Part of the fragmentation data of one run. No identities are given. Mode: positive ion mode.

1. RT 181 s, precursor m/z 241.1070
101.0600: 17%; 110.1031: 13%; 180.9416: 12%; 181.0861: 12%; 181.9408: 12%; 222.1122: 14%; 223.1300: 14%; 241.1052: 100%

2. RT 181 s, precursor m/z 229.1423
109.0974: 13%; 128.9514: 9%; 130.1580: 10%; 143.9970: 11%; 153.8694: 9%; 179.0444: 12%; 205.9632: 13%; 211.1185: 15%; 226.1168: 9%; 229.1412: 100%

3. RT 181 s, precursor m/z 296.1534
80.0567: 19%; 114.9809: 14%; 133.0854: 20%; 168.1060: 18%; 233.1418: 16%; 239.0858: 13%; 239.1197: 13%; 250.9399: 13%; 257.2419: 28%; 296.1520: 100%

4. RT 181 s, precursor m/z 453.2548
103.0281: 31%; 145.0670: 29%; 146.0784: 32%; 147.0469: 100%; 165.0616: 34%; 181.0754: 31%; 209.0861: 38%; 273.9919: 31%; 299.0533: 32%; 321.1780: 27%

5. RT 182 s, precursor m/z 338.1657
86.0959: 85%; 97.0263: 64%; 151.1015: 100%; 177.2261: 19%; 178.0080: 42%; 270.0425: 88%; 275.0200: 10%; 293.7187: 27%; 307.0580: 17%; 314.1418: 80%

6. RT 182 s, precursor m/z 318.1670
89.0570: 6%; 100.0368: 5%; 144.0780: 5%; 177.0591: 6%; 179.0895: 7%; 221.1467: 7%; 237.9061: 7%; 307.1761: 6%; 316.1610: 6%; 318.1649: 100%

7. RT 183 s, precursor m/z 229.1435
109.1056: 16%; 133.9402: 12%; 168.1332: 15%; 170.1103: 13%; 186.7771: 14%; 195.0704: 13%; 196.1274: 14%; 201.0264: 17%; 202.1870: 13%; 229.1402: 100%

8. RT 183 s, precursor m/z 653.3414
216.0917: 7%; 264.0911: 8%; 313.1763: 8%; 403.0646: 7%; 499.9203: 8%; 505.2797: 8%; 545.9867: 9%; 621.5301: 11%; 650.7024: 8%; 653.3354: 100%

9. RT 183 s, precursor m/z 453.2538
147.0452: 70%; 181.0484: 38%; 191.0744: 44%; 298.2053: 100%; 303.1841: 43%; 323.2256: 88%; 350.8727: 48%; 364.8607: 53%; 396.0756: 46%; 439.8689: 39%

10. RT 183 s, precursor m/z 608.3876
134.0875: 91%; 177.1074: 100%; 217.0107: 51%; 325.1212: 73%; 355.1776: 59%; 411.0780: 66%; 540.2717: 51%; 591.3689: 78%; 604.8936: 49%; 608.3873: 76%

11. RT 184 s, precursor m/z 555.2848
181.0536: 1%; 233.0624: 1%; 336.8438: 2%; 487.1333: 2%; 537.2646: 6%; 538.2696: 3%; 541.3072: 2%; 551.4324: 2%; 551.5165: 2%; 555.2795: 100%

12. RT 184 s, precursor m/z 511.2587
181.0548: 21%; 181.0728: 22%; 325.1137: 20%; 336.9898: 27%; 381.0683: 24%; 393.2154: 26%; 469.2202: 26%; 495.3013: 25%; 509.2711: 29%; 511.2521: 100%

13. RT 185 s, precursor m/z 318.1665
89.0601: 32%; 103.0611: 22%; 124.0991: 36%; 209.0859: 32%; 216.1268: 24%; 227.1255: 9%; 241.0732: 19%; 293.9501: 19%; 314.1378: 12%; 318.1652: 100%

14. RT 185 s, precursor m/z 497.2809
77.0058: 21%; 101.0411: 32%; 103.0200: 23%; 118.1263: 29%; 147.0454: 100%; 191.0748: 58%; 193.0801: 26%; 236.1179: 21%; 426.0923: 22%; 491.8728: 25%

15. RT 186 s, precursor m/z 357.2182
137.9822: 13%; 143.0926: 15%; 184.1300: 13%; 193.0258: 13%; 202.1033: 16%; 216.1265: 29%; 250.1537: 31%; 251.1570: 23%; 327.1432: 15%; 357.2143: 100%

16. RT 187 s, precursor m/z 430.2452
86.0959: 33%; 156.0629: 35%; 159.0712: 45%; 191.1295: 43%; 216.1224: 41%; 216.1591: 41%; 385.0119: 33%; 388.7282: 34%; 392.2496: 31%; 430.2450: 100%

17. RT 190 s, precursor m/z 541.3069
103.0206: 44%; 145.0669: 28%; 147.0478: 100%; 147.0798: 21%; 191.0724: 26%; 235.0940: 20%; 481.2426: 21%; 499.0485: 24%; 536.2474: 22%; 537.9390: 23%

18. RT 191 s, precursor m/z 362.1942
133.0872: 5%; 166.0850: 6%; 175.0956: 5%; 193.0644: 5%; 207.9428: 5%; 349.2539: 5%; 352.7079: 6%; 359.7009: 5%; 360.6899: 5%; 362.1917: 100%

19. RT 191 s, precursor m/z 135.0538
122.0471: 26%; 135.0532: 100%

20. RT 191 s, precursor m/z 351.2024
89.0596: 58%; 133.0850: 57%; 166.0891: 67%; 188.1043: 87%; 210.1184: 31%; 254.1452: 34%; 307.6782: 20%; 310.0889: 100%; 319.0958: 25%; 351.1980: 44%

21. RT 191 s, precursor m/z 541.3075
140.0763: 38%; 147.0460: 100%; 148.0487: 65%; 191.0737: 53%; 304.0989: 48%; 405.1035: 37%; 433.8785: 44%; 471.0186: 37%; 488.9702: 43%; 498.4854: 89%

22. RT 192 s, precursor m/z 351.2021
89.0598: 73%; 144.0755: 42%; 153.0758: 36%; 166.0888: 100%; 175.0877: 41%; 188.0976: 53%; 210.1138: 68%; 285.9309: 34%; 320.0949: 39%; 328.0996: 71%

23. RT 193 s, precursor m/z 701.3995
294.1070: 3%; 353.0666: 3%; 494.9962: 2%; 515.1899: 2%; 526.9620: 3%; 641.2797: 3%; 642.2471: 2%; 651.1487: 3%; 699.2132: 3%; 701.3920: 100%

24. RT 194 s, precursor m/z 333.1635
147.1161: 15%; 190.0284: 14%; 250.1453: 16%; 255.0425: 14%; 259.2459: 13%; 260.0664: 15%; 269.9245: 15%; 274.2121: 14%; 308.9389: 14%; 333.1620: 100%

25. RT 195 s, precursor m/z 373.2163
89.0567: 54%; 133.0808: 42%; 144.0755: 86%; 166.0902: 100%; 168.1110: 41%; 175.0930: 41%; 188.1010: 89%; 210.1136: 90%; 211.1191: 55%; 211.1717: 66%

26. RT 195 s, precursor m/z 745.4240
133.0853: 4%; 204.0891: 5%; 417.9455: 5%; 465.8577: 5%; 551.4236: 5%; 569.0670: 5%; 603.2024: 4%; 669.5322: 5%; 669.8925: 5%; 745.4214: 100%

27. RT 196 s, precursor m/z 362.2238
89.0584: 67%; 102.0681: 30%; 124.0806: 51%; 133.0861: 80%; 155.0967: 31%; 168.0749: 30%; 177.1110: 100%; 182.0641: 30%; 199.1234: 73%; 221.1421: 61%

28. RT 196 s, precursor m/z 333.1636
131.0830: 39%; 165.0666: 48%; 210.1110: 41%; 227.0596: 39%; 238.1148: 37%; 267.1705: 43%; 278.3146: 40%; 293.0167: 36%; 331.1754: 39%; 333.1601: 100%

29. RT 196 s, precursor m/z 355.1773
196.0883: 10%; 204.0885: 7%; 248.1151: 8%; 264.1168: 8%; 299.0906: 8%; 303.1825: 7%; 324.1463: 7%; 353.1578: 8%; 353.6684: 7%; 355.1741: 100%

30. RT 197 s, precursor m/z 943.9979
307.1585: 29%; 311.0679: 23%; 491.3654: 22%; 506.8006: 23%; 635.1949: 26%; 696.8641: 22%; 707.6423: 24%; 746.9382: 24%; 898.9044: 22%; 944.0048: 100%

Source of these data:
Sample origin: Homo sapiens
Mass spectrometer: maXis
Method: C18 reverse phase, ESI positive, maXis
Clinical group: healthy
Extract: ethanol-water (1:1)
Material: hand skin swab
Title: Trace detection of skin molecules on objects Volunteers 1-11 MS/MS Data
Repository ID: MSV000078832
